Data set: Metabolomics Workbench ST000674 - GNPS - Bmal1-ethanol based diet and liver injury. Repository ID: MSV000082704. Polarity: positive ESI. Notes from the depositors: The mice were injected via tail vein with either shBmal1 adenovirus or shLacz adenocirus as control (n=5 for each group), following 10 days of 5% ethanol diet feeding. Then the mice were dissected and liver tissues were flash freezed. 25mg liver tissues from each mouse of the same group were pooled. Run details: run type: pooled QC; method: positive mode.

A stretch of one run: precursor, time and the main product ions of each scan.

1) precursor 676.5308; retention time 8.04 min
mz	relative abundance
197.0799	9999
676.5389	7602
659.5005	7465
616.1772	6620
659.5513	4182
641.5515	4069
339.2873	2951
377.3059	2264
353.3088	1725
641.4861	1297
577.4244	984
363.2870	980
149.1329	798
237.1100	733
557.1616	724
263.1281	723
177.1644	692
203.1797	524
135.1160	518
627.4638	511
175.1488	504
299.1661	499
303.2699	479
379.3193	474
233.1173	468
191.1804	468
163.1480	465
251.1327	453

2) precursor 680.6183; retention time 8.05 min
mz	relative abundance
663.4503	9999
59.0636	5327
603.5294	4817
381.2939	2966
607.3925	2672
380.2859	2566
551.3283	2497
382.3023	2394
495.2693	2138
383.3047	2116
663.5491	1619
339.2891	1269
379.2872	1252
408.3168	1099
60.0841	717
575.4813	610
662.5958	595
60.0659	508
409.3247	490
645.5342	444
407.3213	406
439.2011	363
621.5458	273
264.2394	253

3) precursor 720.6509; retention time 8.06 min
mz	relative abundance
720.6439	9999
660.4939	5617
579.5357	4818
100.1119	4471
184.0726	2529
321.2090	2333
322.2130	1928
319.1946	457
659.4885	370
320.1978	340
378.2378	338
377.2290	248
629.5962	235
376.2244	200
600.4890	180
603.5811	177
83.0862	168
703.5519	166
605.5396	164
477.4123	160
375.2201	158

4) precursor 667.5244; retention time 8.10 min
mz	relative abundance
667.5258	9999
632.5589	6420
650.5695	1799
368.3214	1135
339.2836	1078
340.2904	1076
367.3129	1061
369.3271	995
341.2957	931
366.3084	715
338.2762	695
649.6327	572
342.2980	436
370.3295	432
630.5525	342
631.5543	338
337.2731	262
365.3051	228
264.2720	108
265.2715	94

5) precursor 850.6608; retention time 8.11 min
mz	relative abundance
850.6613	9999
709.6105	1791
184.0734	1258
423.3833	122
577.5168	69
491.3721	62
792.6411	62

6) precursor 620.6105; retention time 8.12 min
mz	relative abundance
602.5872	9999
262.2531	4631
584.5747	1049
280.2629	666
250.2526	417
572.5781	276
264.2679	256
340.3558	132
363.2898	124

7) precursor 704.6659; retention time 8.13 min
mz	relative abundance
704.6644	9999
184.0737	1965
407.3167	1000
59.0640	953
687.5565	528
185.0788	452
379.2872	435
603.5319	412
644.5187	341
627.5300	336
628.6090	308
409.3313	226
449.3484	190
264.2708	182
262.2463	181
379.2788	174
669.5752	174
599.5009	164
571.4813	160
305.2334	156
221.1959	133
380.2781	131
357.2962	127
306.2267	117
628.5714	112
449.3694	95
687.5898	88
133.0964	77

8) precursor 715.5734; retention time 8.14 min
mz	relative abundance
698.5784	9999
339.2896	6036
340.2927	5143
680.5684	4440
416.3231	2127
415.3214	1759
342.2885	1038
341.2838	734
323.2722	566
324.2772	533
243.2090	322
368.3222	317
367.3218	313
388.2935	301
387.2854	232
313.2588	218
257.2253	214
697.5729	201
121.1026	196
314.2644	188
145.1010	186
244.2114	177
369.3058	175
265.2537	173
370.3015	162
258.2285	156
201.1628	134
131.0851	133

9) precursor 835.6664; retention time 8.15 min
mz	relative abundance
835.6599	9999
776.5916	1997
652.6003	1168
184.0734	274

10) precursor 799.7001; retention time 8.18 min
mz	relative abundance
781.6720	9999
184.0732	8431
619.6229	3758
264.2677	1450
601.6161	1041
265.2712	901
618.6168	693
637.6329	461
466.3623	328
789.6489	268
250.2539	238
578.5138	216
603.6358	203
782.6063	198
788.6700	191
600.6102	189

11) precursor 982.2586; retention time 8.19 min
mz	relative abundance
982.2549	9999
371.1018	2165
355.0704	1810
445.1200	1352
429.0884	1004
341.0173	609
281.0509	428
519.1401	243
266.9974	235
297.0794	176
503.1076	129
223.0617	121
595.1359	101
415.0354	77
593.1645	58
521.1073	57
979.1130	50

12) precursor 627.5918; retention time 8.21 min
mz	relative abundance
592.5367	9999
328.2933	1918
340.2927	1888
327.2899	1394
339.2895	947
610.5481	605
354.3080	191
314.2758	167
313.2780	161
353.3061	148
591.5337	128

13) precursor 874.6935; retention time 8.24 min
mz	relative abundance
816.6470	9999
184.0734	1394
575.5011	299
603.4601	263
787.6719	168
787.6032	165
601.5153	161
801.6829	123
603.5353	109

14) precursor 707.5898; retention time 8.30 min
mz	relative abundance
707.5886	9999
59.0621	1153
184.0724	384
690.6249	181
630.5378	144
119.0905	100
616.6071	86

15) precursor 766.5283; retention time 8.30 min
mz	relative abundance
766.5345	9999
625.5159	8963
603.5297	3295
493.3906	1995
577.5139	1617
467.3740	1510
339.2877	822
624.4909	567
467.3230	528
625.6028	507
651.5252	449
361.2755	398
731.6005	337
184.0732	327
749.5840	315
731.5739	293
467.3448	261
135.1092	141
308.2999	137
389.3050	133
581.5546	130
81.0700	122
764.0629	112
749.6341	111
707.5211	108
707.5521	108
95.0848	105
623.5301	101

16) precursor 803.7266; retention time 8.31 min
mz	relative abundance
184.0735	9999
185.0768	3661
186.0781	1363
785.6807	750
801.1194	274
125.0002	269

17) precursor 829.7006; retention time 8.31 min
mz	relative abundance
829.7018	9999
184.0715	1848
794.6154	503
185.0756	466
823.6630	422
197.0802	386
770.4767	376
812.6137	363
646.4862	350
186.0782	159
776.5892	143
801.6718	141
811.6799	132
764.5745	90
734.4686	84
624.5045	81
764.6137	71
824.6464	69
198.0823	64
802.6911	58
649.6307	57
191.1764	52

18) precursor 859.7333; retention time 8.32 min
mz	relative abundance
801.6825	9999
859.7281	2046
184.0731	1899
386.2785	252
385.2742	206
718.6279	180
786.6097	163
474.3692	161
764.4906	157
758.5716	139
475.3737	122
465.3394	117
824.6909	110

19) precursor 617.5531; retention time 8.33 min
mz	relative abundance
582.5441	9999
343.3144	2735
262.2545	2640
342.3065	2083
263.2563	1984
314.2774	1905
315.2825	1812
599.5997	1370
558.1712	1241
344.3163	990
581.5468	976
316.2852	969
313.2750	736
580.5381	691
341.3040	564
600.5490	538
251.2607	537
250.2516	402
355.3796	393
499.1545	388
557.1544	369
280.2624	345
281.2648	321
264.2710	283
600.5713	213
615.5996	172
137.1328	157

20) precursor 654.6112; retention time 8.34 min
mz	relative abundance
381.3003	9999
355.2846	5140
577.5189	4874
549.4865	1726
409.3314	1008
383.3153	749
619.5566	633
265.2532	406
637.5376	259
239.2355	190
636.6281	177
521.4558	160
339.2876	125
247.2426	120

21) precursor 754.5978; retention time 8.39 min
mz	relative abundance
754.5917	9999
409.3307	2079
605.5429	1146
132.1397	716
455.3132	423
649.5129	359
613.5195	340
577.5193	316
571.4800	283
481.3543	281
549.4838	267
695.4526	237
311.2361	232
737.5760	232
184.0744	206
339.2929	201
341.3100	198
719.5966	178
133.1421	159
480.3656	156
481.3882	151
737.6121	142
672.6098	135
577.4974	133
672.6395	123
265.2536	121
579.5299	114
227.1851	107

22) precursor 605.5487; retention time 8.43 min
mz	relative abundance
605.5546	9999
264.2696	1263
265.2726	1080
587.5953	408
282.2811	161
283.2841	142
252.2692	129
575.5906	94
253.2728	77
267.2685	59

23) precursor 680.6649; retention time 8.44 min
mz	relative abundance
381.3006	9999
575.5034	6358
409.3328	4841
407.3164	2733
603.5341	2695
383.3164	1948
59.0644	642
663.5585	520
265.2533	498
547.4730	347
663.4504	251
263.2369	187
435.3477	187
247.2419	153
604.5981	134
135.1171	133
237.2215	110

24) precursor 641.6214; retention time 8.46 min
mz	relative abundance
606.5517	9999
342.3096	2025
340.2939	1839
341.3059	1725
339.2904	1661
624.5629	569
605.5496	230

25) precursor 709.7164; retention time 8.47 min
mz	relative abundance
709.7128	9999
88.1134	3130
604.6021	1815
622.6097	653
631.5657	490
264.2679	460
59.0629	374
632.6230	269
339.2898	263
367.3246	217
692.5808	165
438.3546	137
410.3398	125
691.5958	108
165.0904	98
427.3165	90
632.5648	89
409.3288	77
586.5965	76
60.0637	71
252.2745	69
435.3396	68
576.5148	65
340.2907	60
586.5822	59
650.6245	56
649.6262	56

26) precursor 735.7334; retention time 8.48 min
mz	relative abundance
735.7339	9999
88.1139	3371
630.6174	2376
184.0732	1083
648.6275	945
264.2699	370
185.0773	124
612.5922	120
282.2787	91
339.2912	71
647.4948	70

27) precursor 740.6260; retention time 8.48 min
mz	relative abundance
740.6259	9999
599.5001	8749
577.5189	4231
723.5888	2001
395.3524	1974
423.3473	1152
385.2729	1039
467.3770	1011
313.2721	983
579.5337	881
705.5861	646
607.5565	627
605.5580	609
311.2368	585
339.2937	567
265.2449	549
722.6931	492
293.2269	384
467.3521	374
449.3592	327
118.1238	300
453.3668	287
330.2822	280
551.5074	271
269.2238	266
672.5715	250
395.3144	230
395.3792	230

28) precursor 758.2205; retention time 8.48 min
mz	relative abundance
758.2189	9999
281.0509	2214
503.1070	1686
429.0882	1271
341.0179	1091
355.0699	758
415.0364	632
221.0847	478
184.0721	278
147.0657	233
207.0320	224
326.9663	183
267.0001	140
295.1032	124
741.1913	79
400.9820	71
475.0031	68

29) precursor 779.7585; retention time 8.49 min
mz	relative abundance
132.1391	9999
779.7596	6859
744.6284	3931
576.5054	1866
473.3231	963
604.5410	956
574.4998	857
575.5095	797
480.3802	728
474.3360	723
744.6663	542
638.5294	527
630.5425	524
461.3570	512
463.3824	492
506.3856	492
548.4965	442
578.5295	430
762.6442	411
548.4772	409
762.6060	384
720.4409	373
632.5747	350
522.4474	340
479.3680	339
550.4969	326
221.0500	300
132.1131	294

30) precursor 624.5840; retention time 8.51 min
mz	relative abundance
606.6099	9999
589.5544	4558
607.5648	2376
339.2895	1955
265.2722	1842
337.2735	1295
264.2684	1095
606.5522	930
588.5975	900
266.2758	718
576.6019	222
604.6005	218
283.2810	213
284.2898	208
237.2390	193
341.3045	184
252.2644	177
236.2386	177
282.2780	171
342.3096	165
340.2945	152
253.2698	135
251.2558	126
263.2356	111

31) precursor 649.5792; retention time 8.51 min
mz	relative abundance
631.6199	9999
264.2686	2086
265.2722	1655
613.6111	1269
262.2527	932
263.2564	715
282.2793	311
601.6086	305
283.2831	231
367.3212	189
252.2685	178
339.2904	172
632.5693	157
253.2712	146
280.2644	138
631.5540	134

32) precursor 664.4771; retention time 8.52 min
mz	relative abundance
629.5460	9999
646.6481	5169
341.3045	3257
365.3056	1415
298.3075	1411
647.5598	1286
647.5861	1241
339.2844	1180
608.4124	1159
495.2666	1098
377.2538	879
271.2385	677
367.3158	676
664.4791	651
289.2560	640
337.2783	561
552.3293	552
608.3795	551
341.3216	543
339.2961	455
628.5945	442
628.6248	442
552.3530	414
496.2684	367
647.5403	359
184.0717	351
607.3698	348
363.3055	336

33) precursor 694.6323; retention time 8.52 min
mz	relative abundance
694.6256	9999
579.5334	7538
659.5856	4323
677.5975	1250
631.6196	920
395.3429	815
340.2929	748
394.3420	668
577.5113	627
339.2874	607
676.6591	565
649.6298	377
341.2968	356
396.3551	315
397.3584	309
338.2761	290
393.3375	284
368.3230	272
366.3077	235
576.5028	230
367.3174	224
369.3270	202
292.3012	174
421.3278	153
439.3768	140
657.5738	135
337.2750	133
365.3009	131

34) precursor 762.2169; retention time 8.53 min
mz	relative abundance
762.2174	9999
184.0726	2498
283.0500	787
185.0733	420
507.1013	409
281.0502	385
505.0898	364
431.0989	327
504.1109	303
343.0237	300
615.1899	297
506.0955	263
221.0829	250
417.0385	242
432.0815	237
702.2443	223
356.0795	215
284.0550	205
344.0153	164
505.1170	148
328.9646	147
359.0606	142
186.0801	139
125.0026	127
269.0000	123
433.0752	119
282.0442	118
431.0811	118

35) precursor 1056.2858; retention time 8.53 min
mz	relative abundance
1056.2762	9999
371.1011	1885
355.0689	1548
445.1195	1097
429.0879	890
341.0172	467
281.0512	395
519.1339	238
266.9983	168
503.1032	135
603.5283	95
223.0634	94
297.0827	88
415.0381	64
605.5472	61
447.0933	52
666.6132	51

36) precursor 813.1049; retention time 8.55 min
mz	relative abundance
184.0728	9999
671.6286	1065
810.5878	848
794.6843	538
753.5310	481
778.6142	467
788.6083	459
810.6570	454
795.6816	417
810.6198	394
185.0747	365
809.6526	354
811.0004	299
809.5781	277
779.6207	272
765.5878	269
808.5615	266
751.5150	256
813.1039	233
614.5951	232
788.6705	230
787.5950	229
264.2679	203
632.6367	196
788.6508	142
627.5532	137
124.9993	135
186.0768	133

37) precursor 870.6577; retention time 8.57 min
mz	relative abundance
870.6585	9999
197.0806	4204
853.6308	3266
807.5920	1316
237.1119	506
263.1272	272
835.6230	272
812.6119	215
657.5610	208
189.1636	203
149.1326	198
789.5779	170
161.1322	168
231.1017	161
135.1169	155
163.1475	145
331.1909	145
509.3588	141
177.1640	140
251.1273	139
203.1796	139
121.1018	137
779.5968	135
175.1480	135
577.4257	134
535.3781	127
467.3157	120
441.2987	119

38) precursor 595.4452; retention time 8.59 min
mz	relative abundance
269.2268	9999
327.2307	3816
595.4471	3540
213.1629	586
119.0865	361
145.1000	345
199.1526	330
189.1617	312
187.1470	311
95.0861	284
177.1621	260
201.1616	256
175.1471	235
173.1329	224
159.1190	212
577.5244	205
157.1026	196
171.1201	195
147.1165	189
93.0679	185
227.1767	171
123.1183	157
578.5098	137
81.0718	115
339.2911	105
149.1349	104
109.1008	104
79.0568	101

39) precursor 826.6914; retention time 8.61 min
mz	relative abundance
815.6999	9999
808.7050	3941
184.0728	3744
778.6044	2743
646.6493	1845
654.6154	1178
264.2684	876
767.6112	542
816.7048	461
628.6337	447
664.6560	259
643.6140	248
809.6365	227
766.6062	216
767.4757	199
797.6694	191
791.6006	183
467.3655	141
766.5813	140
616.6433	131
628.6635	131
643.5616	123
282.2822	122
627.5270	121
573.4965	116
632.6423	115
186.0787	112
814.6515	110

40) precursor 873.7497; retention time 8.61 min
mz	relative abundance
815.6981	9999
873.7441	2483
184.0732	1673
786.6019	478
197.0807	123
797.6900	108
856.6425	105

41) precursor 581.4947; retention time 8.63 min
mz	relative abundance
269.2255	9999
59.0637	8837
581.4963	6982
564.5806	5068
267.2114	1609
268.3038	537
563.5867	389

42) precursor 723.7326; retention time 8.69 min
mz	relative abundance
723.7311	9999
88.1138	4001
618.6164	2330
636.6265	871
264.2688	408
600.6102	221
706.5020	134
663.4551	86
721.4244	71
250.2545	64
282.2790	55

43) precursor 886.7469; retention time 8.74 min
mz	relative abundance
886.7386	9999
851.7084	9174
597.4871	1207
573.4862	876
869.7156	801
599.4966	695
601.5163	682
589.4833	568
571.4659	549
575.5042	536
828.6771	519
569.4532	487
833.6927	415
547.4720	413
615.4988	281
613.4904	204
595.4657	197
311.2591	177
261.2216	177
753.6161	170
587.4557	160
549.4818	129
313.2755	129
590.4824	126
339.2884	126
603.5283	120
337.2704	120
184.0722	118

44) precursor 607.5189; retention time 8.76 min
mz	relative abundance
607.5218	9999
269.2273	6757
59.0634	4600
589.6148	1344
590.5408	845
267.2043	731
589.5980	543
145.0964	449
267.2690	406
265.1940	405
123.1189	331
269.2686	326
95.0885	291
131.0891	285
589.6317	241
213.1602	218
187.1534	204
179.1807	200
59.0839	191
81.0711	179
109.1013	156
55.0612	148
177.1695	132
285.2177	126

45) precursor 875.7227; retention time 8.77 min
mz	relative abundance
788.6102	9999
817.7067	2560
184.0725	1665
576.5062	682
816.5965	660
817.6484	580
575.5060	443
602.5223	428
760.5901	425
578.5253	345
840.7256	323
816.6876	246
601.5211	233
858.7114	232
787.6030	216
550.4857	214
604.5410	210
840.6929	193
758.5746	175
628.5388	161
858.6737	153
603.5139	151
574.4700	147
575.4440	144
573.4816	143
845.6491	137
577.5215	137
802.6776	136

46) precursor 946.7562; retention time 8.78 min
mz	relative abundance
946.7661	9999
615.4622	2749
603.5338	1769
815.6956	1168
897.7147	693
911.7241	515
277.1805	489
577.5188	445
929.7399	369
613.4464	292
184.0732	287
647.4828	275
617.4783	202
893.7219	166
629.4883	136
575.5004	131
587.4282	121
601.5032	109
589.4462	105
886.6013	102
869.7075	87
673.5023	82
579.5251	80
647.5092	76
655.4763	70
339.2890	66
845.6982	62
231.1712	58

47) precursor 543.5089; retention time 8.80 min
mz	relative abundance
543.5118	9999
165.0907	1102
431.3876	1055
508.3358	635
430.3850	366
526.4644	304
167.1808	135
159.1175	132
225.0044	125
71.0879	111
111.1191	110
325.2766	101
528.4731	96
270.2213	92
269.2246	91
431.3643	87
226.0074	84
83.0886	83
69.0748	58
149.0959	51

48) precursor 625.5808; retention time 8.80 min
mz	relative abundance
625.5823	9999
607.5661	4926
577.5815	2517
282.2805	1819
283.2818	1345
341.3086	1282
339.2908	892
340.2875	741
607.6110	688
576.5609	547
59.0636	498
255.2493	451
330.2917	335
313.2534	269
367.3252	250
607.6328	214
590.5515	211
590.5789	211
369.3453	188
331.2867	178
608.5652	161
577.5446	157
314.2602	154
269.2246	143
330.2683	118
313.2796	115
283.3050	110
608.6157	107

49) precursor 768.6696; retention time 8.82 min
mz	relative abundance
627.5348	9999
341.3057	929
423.3821	766
577.5173	571
495.4018	299
751.6248	272
579.5394	193
467.3730	180
423.3488	172
184.0738	169
118.1228	124
451.3753	123
625.5245	115
385.2739	110

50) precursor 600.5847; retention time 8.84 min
mz	relative abundance
565.5574	9999
313.2723	5814
583.5666	5587
415.2543	2535
133.0854	685
341.3076	623
177.1099	587
285.2456	519
583.4484	350
598.5646	341
369.3546	268
314.2749	233
263.2364	201
89.0603	188
135.1213	162
57.0356	152
246.2249	146
71.0878	137
95.0870	136
342.3079	129
57.0748	129

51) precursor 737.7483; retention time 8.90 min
mz	relative abundance
737.7468	9999
88.1138	3886
632.6306	2912
650.6427	1100
264.2682	571
614.6260	200
604.5327	183
438.3652	128
702.5692	122
720.5127	119
437.3539	109
282.2792	102
439.3677	84
436.3477	77
576.4978	76
465.3846	66
735.3867	65
603.5190	62
440.3722	60
59.0645	57
